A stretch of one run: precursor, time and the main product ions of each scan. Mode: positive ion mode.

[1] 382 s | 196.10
mass;height
81.05;74
83.88;140
107.15;86
118.84;73
133.00;74
148.96;153
149.84;207
151.06;114
152.36;55
153.69;54
154.88;1000
160.99;708
167.98;77
175.23;78
178.04;456
178.93;413
187.24;98
196.26;327

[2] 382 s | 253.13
mass;height
88.92;28
102.97;115
132.97;119
146.90;142
163.18;30
190.96;40
197.01;122
206.97;537
211.96;57
216.99;79
235.03;1000
236.33;46

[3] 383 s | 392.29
mass;height
148.93;1000
150.00;465
166.89;168
167.95;88
260.15;33
260.89;89
261.74;76
278.96;140
280.00;298
374.28;34

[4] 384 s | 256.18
mass;height
130.13;134
179.05;28
214.95;280
238.19;112
239.06;1000
244.05;24
256.22;54

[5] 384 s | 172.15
mass;height
72.04;64
72.95;26
88.11;32
88.87;245
89.90;222
115.98;104
125.84;1000
129.93;60
130.97;46
143.90;70
145.04;20
151.15;54
153.97;106
154.93;143
160.26;28
172.11;211

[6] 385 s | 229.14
mass;height
70.91;42
83.11;48
94.95;30
123.25;27
128.87;249
146.91;263
151.05;68
169.23;56
172.97;51
182.99;228
185.07;32
186.90;114
187.95;110
193.08;95
194.11;36
210.96;1000
211.56;28
229.07;160

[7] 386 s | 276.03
mass;height
182.07;31
197.18;73
203.99;52
213.35;36
217.09;1000
218.18;224
230.18;53
232.96;26
233.77;84
234.44;51
234.96;288
240.93;84
243.38;28
252.61;25
253.16;22
257.10;31
258.04;54
276.22;36

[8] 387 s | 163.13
mass;height
73.00;71
89.02;56
90.93;160
107.14;160
117.04;33
118.83;23
120.08;40
120.93;1000
121.84;194
135.01;69
139.03;53
139.92;29
142.16;21
145.04;110
151.54;30
153.99;20
163.08;116

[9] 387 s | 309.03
mass;height
128.15;47
166.00;272
167.07;121
227.10;185
234.38;95
251.07;251
253.30;61
256.04;48
263.07;1000
266.23;52
267.03;63
267.85;971
270.82;195
272.82;204
280.06;83
285.79;142
291.09;677
299.82;163

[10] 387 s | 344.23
mass;height
175.01;216
263.01;1000
308.29;40
326.15;704
327.20;56
334.69;26
335.80;20

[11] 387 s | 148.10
mass;height
60.12;168
72.10;275
86.09;360
87.08;43
91.99;298
101.80;179
103.70;429
106.19;211
114.74;354
115.78;101
118.86;121
120.07;169
127.38;626
130.03;790
131.19;189
136.50;249
138.43;620
147.97;1000

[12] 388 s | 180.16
mass;height
85.91;172
88.03;173
90.04;164
109.96;281
116.90;326
119.97;391
122.09;668
135.13;177
136.88;367
138.20;347
138.91;414
145.23;182
156.95;105
161.07;166
161.97;313
163.09;679
165.19;117
179.99;1000

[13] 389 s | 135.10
mass;height
72.90;515
88.91;1000
107.03;34
116.99;663

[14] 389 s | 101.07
mass;height
58.79;723
59.89;1000
69.90;35
73.08;87
74.04;87
82.98;326
83.94;23
92.04;23
100.98;31

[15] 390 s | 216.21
mass;height
75.86;36
127.95;37
129.96;72
133.97;31
148.16;66
154.02;79
159.98;42
162.23;58
170.01;41
171.17;645
172.05;32
174.94;1000
179.81;50
187.62;62
198.11;221
199.00;446
204.06;79
216.10;284

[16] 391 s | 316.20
mass;height
226.09;27
228.14;33
233.16;26
257.14;22
263.04;77
264.02;1000
271.11;39
275.06;97
281.33;114
282.10;25
284.25;38
299.07;441
307.75;51

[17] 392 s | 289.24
mass;height
129.86;187
144.88;341
156.17;186
171.13;50
183.00;140
188.74;140
194.95;82
208.12;176
221.36;59
224.79;90
232.22;128
242.87;791
247.76;530
265.74;539
271.11;1000
272.17;74
274.84;95
280.04;617

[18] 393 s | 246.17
mass;height
84.95;135
177.53;24
187.16;236
201.17;75
204.99;208
208.01;20
211.15;52
218.93;29
228.05;78
228.99;1000
246.29;49

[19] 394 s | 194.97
mass;height
57.92;26
81.25;21
88.94;108
133.10;120
134.97;164
136.17;20
137.92;70
149.08;22
151.02;46
152.89;39
153.87;1000
166.01;41
171.64;25
176.99;121
178.17;24
195.07;38

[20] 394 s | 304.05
mass;height
117.95;47
140.95;41
198.27;190
218.94;73
233.08;96
242.95;70
245.08;145
250.36;114
258.16;88
258.99;177
262.97;1000
268.23;54
276.12;51
281.03;243
286.07;211
286.92;309
293.85;86
304.03;107

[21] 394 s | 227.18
mass;height
95.96;139
113.99;27
209.11;1000
227.15;359

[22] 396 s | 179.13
mass;height
58.92;146
63.08;65
96.88;77
102.42;57
102.93;340
116.96;182
119.10;113
121.10;242
134.07;54
136.91;345
137.93;264
151.07;170
152.18;193
153.11;57
158.71;109
161.06;1000
162.02;83
178.88;340

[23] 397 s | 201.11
mass;height
82.99;64
95.04;83
110.87;165
113.98;79
128.98;192
141.15;81
151.27;129
155.07;160
156.98;65
159.05;151
159.89;634
171.05;82
179.71;64
182.94;1000
184.11;86
189.58;58
191.66;127
201.00;523

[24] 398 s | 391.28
mass;height
148.99;1000
149.89;999
151.09;168
169.04;231
260.78;120
261.32;367
276.09;136
279.85;420
281.12;336
301.25;174
322.41;323
334.16;197
335.08;188
347.23;244
351.15;227
357.04;194
375.08;414
383.94;606

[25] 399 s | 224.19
mass;height
93.05;24
120.98;34
164.15;38
164.84;228
176.99;106
177.97;473
179.05;1000
182.07;24
182.85;375
194.14;24
196.01;29
197.22;21
200.91;21
206.23;36
207.22;203
212.46;24
214.31;25
224.06;134

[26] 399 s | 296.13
mass;height
181.00;63
209.12;30
214.95;27
233.03;208
250.11;35
251.12;161
254.96;78
281.13;1000
287.28;24

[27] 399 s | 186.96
mass;height
85.89;44
87.97;219
96.94;233
109.99;36
114.98;308
124.86;415
127.17;92
141.01;42
142.93;377
144.05;54
145.95;1000
159.16;117
163.86;204
166.06;48
169.08;235
170.00;399
179.47;43
187.03;68

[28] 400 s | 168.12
mass;height
79.82;26
109.09;39
111.12;40
112.04;172
123.12;29
124.92;43
125.80;345
126.91;496
140.08;40
147.15;120
149.90;582
150.99;1000
156.24;59
167.97;156

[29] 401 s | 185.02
mass;height
102.06;35
103.01;32
110.89;37
112.92;64
121.04;33
122.94;50
125.03;121
126.02;50
137.99;30
140.93;434
143.03;39
143.92;1000
149.01;192
153.19;92
158.07;45
161.73;38
167.00;788
168.06;105

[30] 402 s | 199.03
mass;height
68.85;209
78.84;141
80.91;279
82.91;499
92.99;215
95.09;266
96.96;449
100.00;185
106.94;234
111.02;253
114.06;156
120.99;240
125.14;144
128.03;117
157.87;506
181.03;167
189.58;127
199.17;1000

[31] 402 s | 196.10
mass;height
88.96;88
95.03;105
133.05;102
134.08;99
135.12;80
149.92;118
150.97;169
152.96;116
154.02;94
154.81;618
161.07;897
164.11;67
167.96;107
174.93;65
175.51;65
178.01;401
179.01;1000
196.17;174

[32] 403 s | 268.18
mass;height
130.00;29
152.07;46
155.95;30
195.04;29
211.92;33
220.87;28
221.91;61
223.06;515
224.20;24
225.81;46
226.90;137
235.33;44
238.01;63
239.79;88
246.16;50
250.14;158
251.03;1000
268.02;117

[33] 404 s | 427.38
mass;height
128.99;302
141.05;26
236.40;33
269.00;1000
287.05;275
315.06;87
327.54;61
381.01;43
384.99;32
391.46;36
392.39;52
399.60;30
403.82;65
409.14;27
419.02;40

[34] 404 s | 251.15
mass;height
94.96;52
117.10;96
127.91;51
134.99;129
175.18;52
177.09;89
179.03;107
191.24;68
193.48;75
195.13;111
204.97;275
208.92;234
209.88;231
215.20;112
223.65;92
232.18;87
233.00;1000
250.99;91

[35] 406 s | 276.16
mass;height
213.11;74
215.98;140
223.01;143
229.91;64
232.23;206
233.27;265
234.44;915
234.98;1000
240.03;125
241.01;152
242.37;75
254.90;111
257.46;82
258.11;90
258.68;389
259.36;85
264.88;79
267.55;158

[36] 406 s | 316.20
mass;height
168.08;28
173.23;34
179.30;35
187.15;41
214.94;64
217.05;29
242.03;36
259.83;26
262.95;1000
269.86;92
274.93;140
280.91;49
287.74;42
298.10;419
298.80;25
299.30;32
307.39;91
315.84;50

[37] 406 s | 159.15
mass;height
72.00;90
96.81;930
102.15;125
103.08;81
106.96;125
107.83;87
114.06;500
115.01;234
115.98;166
116.96;540
117.86;1000
127.35;92
137.94;263
138.44;334
140.90;544
141.84;136
147.91;88
159.09;566

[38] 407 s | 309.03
mass;height
165.23;66
173.18;96
175.23;108
184.22;66
195.08;83
235.35;62
244.93;90
262.88;439
263.48;57
266.24;72
267.94;1000
270.82;90
271.73;79
273.04;188
291.23;279
299.59;58
300.34;158
309.41;202

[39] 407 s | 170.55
mass;height
71.93;110
88.93;1000
128.99;33
129.80;43
135.10;36
149.82;34
151.95;145
153.08;102
158.71;33

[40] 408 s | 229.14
mass;height
83.02;61
97.03;46
109.06;36
111.06;34
129.01;176
146.90;323
151.03;68
154.97;44
169.15;32
175.22;45
182.67;45
183.22;38
186.95;123
187.86;278
193.18;74
211.08;1000
212.21;34
229.43;122

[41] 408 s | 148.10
mass;height
72.02;207
76.92;39
88.12;462
98.92;21
101.97;129
107.13;92
114.20;54
114.92;30
119.03;136
130.12;332
131.07;235
136.52;465
138.50;269
148.08;1000

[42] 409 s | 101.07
mass;height
56.95;31
58.09;33
58.98;188
59.84;1000
72.93;147
74.02;95
82.94;296
83.96;37
91.42;28

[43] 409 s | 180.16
mass;height
88.03;108
89.89;327
98.03;79
108.21;244
109.99;124
116.03;67
119.94;355
124.12;72
134.95;82
136.20;73
138.97;315
152.42;137
152.96;99
159.67;385
161.93;976
163.15;759
164.96;104
180.08;1000

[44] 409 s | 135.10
mass;height
72.93;397
88.93;1000
116.95;528

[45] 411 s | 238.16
mass;height
111.88;109
125.00;155
130.09;53
134.01;99
140.11;47
149.14;84
169.06;106
174.12;46
175.14;141
180.26;76
182.21;71
192.97;1000
194.01;72
197.07;213
202.20;114
220.12;521
221.11;357
238.15;188

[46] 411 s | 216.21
mass;height
69.90;33
96.24;31
158.09;31
166.08;22
169.86;78
171.10;319
174.28;155
174.94;1000
179.92;60
180.92;24
189.58;34
195.62;31
197.64;45
198.15;288
199.01;447
216.17;336

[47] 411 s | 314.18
mass;height
133.14;23
149.27;56
151.12;53
177.12;29
206.09;69
219.09;36
232.89;52
266.34;39
267.91;40
269.24;104
272.84;96
275.82;49
278.01;26
279.05;64
291.77;75
296.24;93
296.96;1000
314.24;166

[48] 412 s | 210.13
mass;height
63.89;24
100.05;25
123.31;24
152.12;29
154.06;88
165.11;37
167.17;36
168.86;423
173.84;58
179.54;29
182.21;48
192.05;214
193.02;1000
193.99;143
195.12;42
198.66;45
210.23;112

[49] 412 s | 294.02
mass;height
181.65;36
219.09;126
220.01;49
235.19;37
238.08;51
248.29;51
251.37;111
252.84;1000
253.43;44
257.70;69
259.08;35
261.92;50
275.42;111
276.28;71
277.14;102
278.15;38
278.98;34
284.57;71

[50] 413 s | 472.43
mass;height
261.25;307
275.30;100
290.17;150
301.29;106
354.76;269
374.58;413
414.95;152
418.58;125
427.40;666
428.12;831
430.70;102
435.80;116
436.59;196
454.00;1000
455.07;511
463.34;268
463.89;584
466.29;410

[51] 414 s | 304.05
mass;height
110.99;110
136.95;203
190.96;191
203.14;176
218.87;86
243.20;110
253.12;98
256.84;122
258.94;155
261.80;175
262.98;1000
268.18;278
271.18;205
281.00;182
285.35;159
285.94;240
286.92;643
295.16;212

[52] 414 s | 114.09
mass;height
67.80;35
68.92;69
70.99;39
71.97;36
72.88;927
78.84;474
84.04;20
86.10;22
91.05;23
93.38;423
95.97;714
96.90;260
102.30;188
114.00;1000

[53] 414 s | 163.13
mass;height
72.94;67
80.95;22
88.97;31
90.96;104
106.97;71
119.99;99
120.86;1000
121.87;240
138.95;26
140.01;29
141.40;28
141.97;23
142.52;43
145.07;51
151.21;29
163.00;111

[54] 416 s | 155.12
mass;height
72.94;322
94.80;44
109.11;111
110.08;29
111.09;61
111.97;23
113.10;44
113.86;138
123.00;42
127.04;32
128.13;23
134.48;80
136.91;1000
137.93;43
155.05;652

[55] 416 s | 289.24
mass;height
106.89;145
137.15;64
145.10;285
146.07;94
158.97;71
198.58;107
220.89;157
226.61;98
230.15;79
235.15;96
243.07;1000
244.24;95
247.75;390
252.88;144
257.12;67
270.92;460
271.89;101
289.45;87

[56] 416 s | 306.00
mass;height
144.78;73
193.01;25
205.10;35
215.98;26
216.74;139
247.02;46
252.93;133
261.03;62
264.98;22
269.59;447
270.59;38
287.01;57
288.03;51
288.93;1000
289.43;45
297.10;34

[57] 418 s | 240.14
mass;height
88.90;22
133.21;25
195.03;371
199.12;84
222.08;103
223.00;1000

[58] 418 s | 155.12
mass;height
57.94;201
72.02;138
73.12;300
96.91;92
100.18;111
109.94;620
111.96;150
113.06;196
114.00;213
114.89;208
128.04;146
128.92;524
134.90;370
135.56;220
137.85;1000
139.06;481
144.43;195
146.87;826

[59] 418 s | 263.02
mass;height
115.89;20
216.93;1000
220.94;20
221.93;105
234.76;93
245.07;170

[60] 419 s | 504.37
mass;height
166.11;186
201.09;204
243.26;222
281.27;1000
367.70;275
389.45;114
391.33;59
402.18;284
444.90;315
451.25;62
459.26;282
460.50;505
467.84;627
468.87;936
469.45;467
486.22;530

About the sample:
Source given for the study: sea water
Acquired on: TSQ Vantage (Thermo Scientific)
Sample: material: surface seawater; setting: coastal bay, surface water; method: reverse phase LC, TSQ Vantage SRM, ESI
Project: MetaboLights MTBLS293 - GNPS Metabolites from surface seawater collected in Narragansett Bay
